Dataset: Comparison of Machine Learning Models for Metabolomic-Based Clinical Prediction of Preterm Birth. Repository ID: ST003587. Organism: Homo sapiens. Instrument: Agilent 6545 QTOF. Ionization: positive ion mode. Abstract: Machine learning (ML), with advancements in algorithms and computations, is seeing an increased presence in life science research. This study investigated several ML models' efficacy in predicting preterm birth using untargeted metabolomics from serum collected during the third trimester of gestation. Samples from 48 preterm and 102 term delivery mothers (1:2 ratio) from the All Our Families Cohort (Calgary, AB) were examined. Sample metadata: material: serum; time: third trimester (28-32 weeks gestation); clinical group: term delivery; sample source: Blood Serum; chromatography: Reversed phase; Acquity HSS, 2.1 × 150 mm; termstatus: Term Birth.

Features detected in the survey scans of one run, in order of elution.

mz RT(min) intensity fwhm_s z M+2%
117.102 3.45 6.9e2 4 - -
180.063 3.45 5.0e2 7 - -
241.154 3.45 4.4e2 3 - -
395.236 3.45 3.8e2 5 - -
200.128 3.46 8.0e2 3 - -
542.293 3.46 1.6e3 3 1 -
441.331 3.46 1.4e3 3 1 -
275.109 3.46 1.3e3 4 - -
379.183 3.46 1.1e3 3 - -
693.367 3.46 4.7e2 2 - -
267.133 3.47 1.8e3 4 - -
478.251 3.47 1.5e3 3 1 -
394.232 3.47 1.2e3 8 - -
143.072 3.47 1.1e3 4 - -
302.147 3.47 8.9e2 3 - -
367.182 3.47 8.8e2 9 - -
117.057 3.47 6.3e2 4 - -
335.090 3.47 4.6e2 3 - -
243.044 3.47 3.3e2 2 - -
390.199 3.47 1.9e3 3 1 -
506.246 3.47 1.6e3 3 1 -
130.065 3.47 1.6e3 4 - -
445.241 3.47 1.5e3 3 - -
249.061 3.47 1.4e3 4 - -
289.049 3.47 1.1e3 3 - -
409.187 3.47 8.7e2 2 - -
270.095 3.47 8.1e2 3 - -
142.065 3.47 6.5e2 3 - -
323.157 3.47 5.4e2 3 - -
142.539 3.47 4.8e2 4 - -
91.054 3.47 4.7e2 3 - -
447.133 3.47 4.0e2 1 - -
431.226 3.48 8.7e2 2 - -
160.076 3.48 7.3e2 3 - -
617.315 3.48 6.3e2 3 - -
256.115 3.48 5.9e2 5 - -
115.054 3.48 4.7e2 3 - -
301.125 3.48 1.5e3 4 - -
306.039 3.48 3.8e2 3 - -
515.282 3.49 7.2e2 2 - -
238.106 3.49 5.0e2 8 - -
200.090 3.50 5.7e2 7 - -
464.235 3.50 5.3e2 6 - -
289.125 3.51 8.5e2 4 - -
321.096 3.51 3.0e2 2 - -
269.099 3.52 7.0e2 10 - -
172.052 3.52 4.8e2 3 - -
185.115 3.52 1.4e3 3 - -
144.102 3.53 3.3e2 3 - -
236.128 3.53 1.2e3 3 - -
193.084 3.53 1.1e3 5 - -
237.160 3.53 1.1e3 3 - -
173.107 3.53 6.2e2 3 - -
295.115 3.53 4.6e2 2 - -
321.150 3.53 3.7e2 7 - -
166.084 3.54 1.7e3 5 - -
233.063 3.54 1.0e3 3 - -
397.305 3.54 6.8e2 3 - -
102.091 3.54 3.7e2 4 - -
446.243 3.54 3.1e2 3 - -
199.058 3.54 7.0e2 7 - -
231.170 3.55 1.3e3 4 - -
602.312 3.55 4.3e2 3 - -
943.988 3.55 3.0e2 13 - -
410.227 3.56 8.3e2 6 - -
224.592 3.56 3.5e2 4 - -
189.014 3.56 3.3e2 4 - -
271.115 3.56 1.2e3 4 - -
167.067 3.56 9.2e2 4 - -
325.125 3.56 5.0e2 3 - -
507.248 3.56 3.3e2 3 - -
319.162 3.57 1.8e3 7 - -
432.209 3.57 1.6e3 5 1 -
197.128 3.57 4.9e2 9 - -
693.366 3.57 3.3e2 2 - -
261.064 3.57 8.7e2 4 - -
405.217 3.57 3.4e2 3 - -
187.028 3.58 1.7e3 3 - -
131.036 3.58 1.3e3 3 - -
327.078 3.58 1.2e3 2 - -
226.015 3.58 7.4e2 3 - -
448.240 3.58 6.6e2 4 - -
337.172 3.58 4.8e2 6 - -
305.096 3.58 1.5e3 2 - -
150.044 3.58 8.6e2 3 - -
126.039 3.58 6.3e2 4 - -
193.045 3.58 5.8e2 4 - -
106.027 3.58 4.9e2 3 - -
582.296 3.58 4.5e2 3 - -
299.079 3.58 4.2e2 2 - -
237.003 3.58 4.1e2 2 - -
320.165 3.58 3.5e2 4 - -
215.023 3.58 3.5e2 2 - -
187.096 3.59 1.2e3 3 - -
103.089 3.59 5.7e2 2 - -
96.520 3.59 5.5e2 3 - -
121.088 3.59 4.6e2 2 - -
335.158 3.59 3.5e2 5 - -
209.128 3.59 1.2e3 3 - -
128.106 3.59 4.3e2 2 - -
148.112 3.59 3.3e2 2 - -
120.980 3.59 3.2e2 9 - -
418.228 3.60 1.2e3 6 1 -
184.169 3.60 1.1e3 3 - -
245.099 3.60 9.6e2 8 - -
63.003 3.60 3.6e2 7 - -
168.100 3.61 7.1e2 5 - -
180.063 3.61 3.2e2 3 - -
106.041 3.61 4.2e2 6 - -
89.008 3.61 3.2e2 2 - -
132.102 3.62 1.1e3 4 - -
223.093 3.62 4.3e2 6 - -
271.165 3.62 3.8e2 3 - -
219.110 3.62 1.5e3 4 - -
225.073 3.62 1.2e3 4 - -
180.100 3.62 9.7e2 4 - -
158.118 3.62 7.6e2 4 - -
101.949 3.62 6.3e2 137 - -
216.054 3.62 4.7e2 2 - -
197.087 3.62 4.0e2 2 - -
182.082 3.63 7.3e2 4 - -
259.151 3.63 6.7e2 3 - -
478.251 3.64 1.5e3 5 1 -
275.136 3.64 7.4e2 10 - -
175.084 3.64 4.1e2 2 - -
120.980 3.64 3.5e2 3 - -
467.176 3.64 3.5e2 2 - -
374.203 3.64 3.3e2 2 - -
221.078 3.64 7.9e2 10 - -
189.123 3.64 4.6e2 3 - -
56.964 3.64 3.7e2 16 - -
100.112 3.64 3.1e2 14 - -
215.089 3.65 1.3e3 3 - -
556.308 3.65 3.0e2 2 - -
437.224 3.66 5.7e2 3 - -
190.084 3.66 4.8e2 2 - -
161.058 3.66 4.7e2 2 - -
171.099 3.67 9.5e2 3 - -
198.044 3.67 6.5e2 3 - -
63.003 3.67 4.1e2 25 - -
234.110 3.68 1.3e3 3 - -
97.036 3.68 9.2e2 3 - -
249.157 3.68 7.8e2 3 - -
413.215 3.68 1.3e3 6 - -
117.549 3.68 7.8e2 3 - -
89.940 3.68 3.3e2 5 - -
172.097 3.69 5.2e2 3 - -
74.975 3.69 3.4e2 4 - -
253.104 3.69 3.2e2 4 - -
272.185 3.69 5.3e2 4 - -
182.984 3.69 4.2e2 26 - -
194.078 3.69 3.4e2 7 - -
303.140 3.70 1.1e3 5 - -
213.073 3.70 6.9e2 3 - -
207.063 3.70 4.9e2 11 - -
344.157 3.71 1.2e3 3 - -
158.096 3.71 4.1e2 3 - -
265.190 3.71 3.3e2 2 - -
217.098 3.72 7.6e2 3 - -
300.201 3.72 4.8e2 4 - -
161.064 3.72 3.8e2 2 - -
184.097 3.72 3.6e2 2 - -
259.114 3.72 3.2e2 3 - -
110.536 3.73 1.1e3 4 - -
238.105 3.73 5.4e2 4 - -
283.174 3.73 4.9e2 3 - -
90.976 3.73 4.6e2 23 - -
245.045 3.73 4.0e2 2 - -
297.093 3.73 3.3e2 3 - -
263.136 3.73 3.1e2 1 - -
131.049 3.73 1.8e3 3 - -
122.045 3.73 1.4e3 2 - -
102.091 3.73 1.1e3 6 - -
133.539 3.73 7.1e2 3 - -
130.030 3.73 7.0e2 3 - -
90.023 3.73 6.1e2 3 - -
136.047 3.73 4.9e2 3 - -
394.232 3.73 4.8e2 9 - -
112.076 3.73 4.4e2 2 - -
225.044 3.74 1.8e3 3 - -
200.164 3.74 1.8e3 3 - -
163.073 3.74 1.6e3 3 - -
169.086 3.74 1.1e3 4 - -
243.054 3.74 7.4e2 3 - -
335.157 3.74 6.9e2 4 - -
205.106 3.74 5.8e2 6 - -
271.052 3.74 3.9e2 3 - -
99.027 3.74 3.9e2 2 - -
187.096 3.74 7.7e2 4 - -
151.075 3.74 7.4e2 3 - -
272.118 3.74 3.5e2 5 - -
249.070 3.75 1.1e3 3 - -
142.544 3.75 6.3e2 5 - -
102.032 3.75 5.1e2 3 - -
365.176 3.75 3.9e2 5 - -
653.361 3.75 8.2e2 4 1 -
122.054 3.75 7.6e2 11 - -
226.111 3.75 4.7e2 13 - -
249.157 3.76 5.0e2 3 - -
352.222 3.76 4.4e2 3 - -
252.134 3.76 4.4e2 3 - -
330.178 3.77 1.2e3 3 - -
159.112 3.77 6.7e2 3 - -
120.980 3.77 3.9e2 3 - -
107.966 3.77 3.5e2 14 - -
89.940 3.77 3.5e2 2 - -
239.138 3.78 7.2e2 3 - -
319.135 3.78 1.3e3 4 - -
343.031 3.78 9.3e2 3 - -
245.099 3.78 8.2e2 4 - -
154.086 3.79 3.3e2 2 - -
140.107 3.79 9.6e2 3 - -
185.079 3.80 9.8e2 4 - -
388.183 3.80 8.1e2 4 - -
617.313 3.80 3.9e2 10 - -
100.998 3.80 3.9e2 44 - -
193.084 3.80 6.6e2 5 - -
251.088 3.80 3.2e2 2 - -
168.100 3.81 6.0e2 4 - -
379.183 3.81 3.5e2 2 - -
171.113 3.82 1.1e3 3 - -
344.157 3.82 3.7e2 2 - -
728.381 3.82 3.5e2 5 - -
178.084 3.82 1.8e3 3 - -
205.084 3.82 8.3e2 4 - -
125.107 3.82 5.6e2 4 - -
464.236 3.82 5.4e2 4 2 -
283.114 3.82 4.6e2 6 - -
229.104 3.83 1.6e3 5 - -
102.091 3.83 8.7e2 4 - -
590.322 3.83 4.9e2 10 - -
158.154 3.83 8.7e2 3 - -
315.148 3.83 7.8e2 3 3 -
295.129 3.83 6.2e2 4 - -
174.058 3.83 5.9e2 3 - -
240.121 3.84 3.9e2 3 - -
483.256 3.84 1.4e3 9 - -
160.052 3.84 7.0e2 4 - -
276.149 3.84 5.0e2 4 - -
267.120 3.84 3.4e2 7 - -
243.120 3.85 1.7e3 4 - -
361.172 3.85 7.0e2 2 - -
182.034 3.85 6.5e2 3 - -
169.133 3.85 5.3e2 3 - -
291.132 3.85 4.3e2 3 - -
246.169 3.85 1.8e3 3 - -
197.078 3.85 1.5e3 6 - -
505.300 3.85 9.1e2 10 1 -
294.132 3.85 5.4e2 4 - -
146.058 3.85 4.9e2 8 - -
91.006 3.85 4.6e2 28 - -
144.081 3.85 3.8e2 2 - -
89.008 3.85 3.5e2 6 - -
281.134 3.85 3.4e2 5 - -
74.975 3.85 3.3e2 6 - -
225.073 3.87 1.2e3 4 - -
171.100 3.87 4.3e2 2 - -
556.309 3.87 4.3e2 8 - -
501.266 3.87 3.5e2 10 - -
943.989 3.87 3.1e2 3 - -
295.078 3.87 3.8e2 2 - -
484.261 3.87 3.7e2 9 - -
215.089 3.88 7.7e2 4 - -
524.283 3.88 4.7e2 2 - -
112.028 3.88 3.6e2 13 - -
123.117 3.88 3.2e2 3 - -
299.145 3.88 6.8e2 5 - -
195.062 3.88 4.4e2 4 - -
307.128 3.88 3.4e2 4 - -
253.154 3.89 1.5e3 4 - -
250.084 3.89 9.8e2 5 - -
224.097 3.89 3.5e2 2 - -
242.175 3.90 1.5e3 3 - -
193.047 3.90 1.3e3 4 - -
138.091 3.90 7.5e2 3 - -
171.065 3.90 5.9e2 3 - -
107.966 3.90 3.5e2 9 - -
256.024 3.90 7.4e2 4 - -
224.163 3.90 6.3e2 4 - -
70.513 3.90 3.5e2 3 - -
330.178 3.91 8.3e2 3 - -
194.079 3.91 3.1e2 2 - -
233.126 3.92 1.3e3 5 - -
208.095 3.93 1.2e3 3 - -
144.102 3.93 1.1e3 4 - -
521.295 3.93 4.9e2 9 - -
197.128 3.93 6.9e2 3 - -
179.127 3.93 5.3e2 3 - -
171.113 3.94 1.8e3 4 - -
289.125 3.94 1.0e3 4 - -
147.042 3.94 6.6e2 4 - -
338.192 3.94 5.6e2 3 - -
125.107 3.94 4.8e2 3 - -
191.029 3.94 3.9e2 2 - -
125.060 3.94 1.7e3 3 - -
122.097 3.94 1.2e3 8 - -
225.159 3.94 5.9e2 4 - -
265.154 3.94 4.7e2 2 - -
131.001 3.94 4.4e2 35 - -
280.123 3.94 4.1e2 5 - -
88.039 3.94 3.7e2 2 - -
213.073 3.94 3.6e2 2 - -
77.998 3.94 3.6e2 3 - -
128.070 3.94 3.0e2 4 - -
245.128 3.95 8.4e2 2 - -
445.229 3.95 8.0e2 3 - -
125.541 3.95 3.6e2 3 - -
344.227 3.95 8.4e2 3 - -
303.132 3.95 5.1e2 3 - -
409.203 3.95 3.3e2 3 - -
194.117 3.96 1.1e3 5 - -
176.068 3.96 9.5e2 4 - -
255.170 3.96 6.8e2 4 - -
247.078 3.96 3.7e2 2 - -
192.063 3.96 1.2e3 3 - -
263.074 3.96 7.3e2 3 - -
185.079 3.96 5.3e2 5 - -
256.115 3.96 4.7e2 3 - -
405.217 3.96 3.5e2 4 - -
202.047 3.97 1.2e3 3 - -
170.081 3.97 3.9e2 3 - -
269.185 3.98 3.9e2 1 - -
345.177 3.98 7.9e2 4 - -
499.251 3.98 7.0e2 4 - -
183.063 3.98 5.6e2 4 - -
124.076 3.98 3.7e2 3 - -
398.203 3.98 3.4e2 6 - -
111.968 3.98 3.4e2 4 - -
404.214 3.99 1.7e3 8 - -
589.319 3.99 1.4e3 6 1 -
418.230 3.99 3.6e2 4 - -
203.028 3.99 3.6e2 2 - -
388.219 3.99 1.3e3 4 - -
654.345 3.99 9.3e2 3 1 -
478.251 3.99 9.2e2 8 - -
138.066 3.99 5.6e2 3 - -
448.239 3.99 4.3e2 2 - -
484.259 3.99 3.9e2 4 - -
183.101 4.00 7.4e2 7 - -
234.575 4.00 5.8e2 2 - -
764.429 4.00 5.5e2 4 - -
163.044 4.00 5.0e2 3 - -
501.266 4.00 4.9e2 4 - -
189.013 4.00 4.6e2 3 - -
601.319 4.00 4.5e2 4 - -
612.335 4.00 4.0e2 11 - -
360.188 4.00 3.4e2 3 - -
269.134 4.00 3.1e2 3 - -
137.535 4.00 1.2e3 3 - -
559.309 4.00 9.9e2 5 - -
146.540 4.00 6.7e2 3 - -
154.050 4.00 6.3e2 3 - -
305.148 4.00 5.3e2 3 - -
546.295 4.00 5.2e2 5 - -
557.293 4.00 3.8e2 6 - -
113.096 4.00 3.8e2 3 - -
765.419 4.00 3.8e2 6 - -
427.230 4.00 3.6e2 2 - -
151.073 4.01 9.0e2 3 - -
279.039 4.01 8.4e2 3 - -
839.449 4.01 3.7e2 5 - -
603.335 4.01 3.1e2 4 - -
386.204 4.01 9.7e2 12 - -
307.162 4.01 4.3e2 4 - -
199.058 4.01 3.9e2 3 - -
182.984 4.01 3.9e2 49 - -
542.300 4.02 1.1e3 15 - -
245.186 4.02 6.7e2 3 - -
728.382 4.02 5.7e2 5 - -
192.100 4.02 5.2e2 13 - -
301.151 4.02 4.0e2 3 - -
285.130 4.02 3.2e2 8 - -
594.324 4.03 1.1e3 13 1 -
179.067 4.03 1.0e3 4 - -
390.248 4.03 9.2e2 5 - -
255.119 4.03 8.4e2 11 - -
363.161 4.03 7.3e2 4 - -
667.376 4.03 4.4e2 6 - -
204.099 4.03 3.2e2 3 - -
444.245 4.03 3.2e2 6 - -
700.387 4.04 1.5e3 7 1 -
100.112 4.04 3.1e2 5 - -
524.283 4.04 7.7e2 8 - -
196.058 4.05 4.9e2 3 - -
97.065 4.05 3.1e2 6 - -
167.067 4.05 1.3e3 4 - -
283.114 4.05 3.8e2 8 - -
202.085 4.06 4.9e2 3 - -
190.084 4.06 4.9e2 4 - -
213.073 4.06 6.1e2 3 - -
294.167 4.06 3.8e2 2 - -
70.513 4.06 3.2e2 5 - -
463.290 4.07 4.3e2 2 - -
264.157 4.07 3.9e2 2 - -
616.368 4.07 5.9e2 12 - -
100.075 4.08 1.1e3 9 - -
525.283 4.08 4.3e2 7 - -
260.184 4.08 3.9e2 2 - -
225.073 4.08 3.5e2 9 - -
165.048 4.08 3.4e2 3 - -
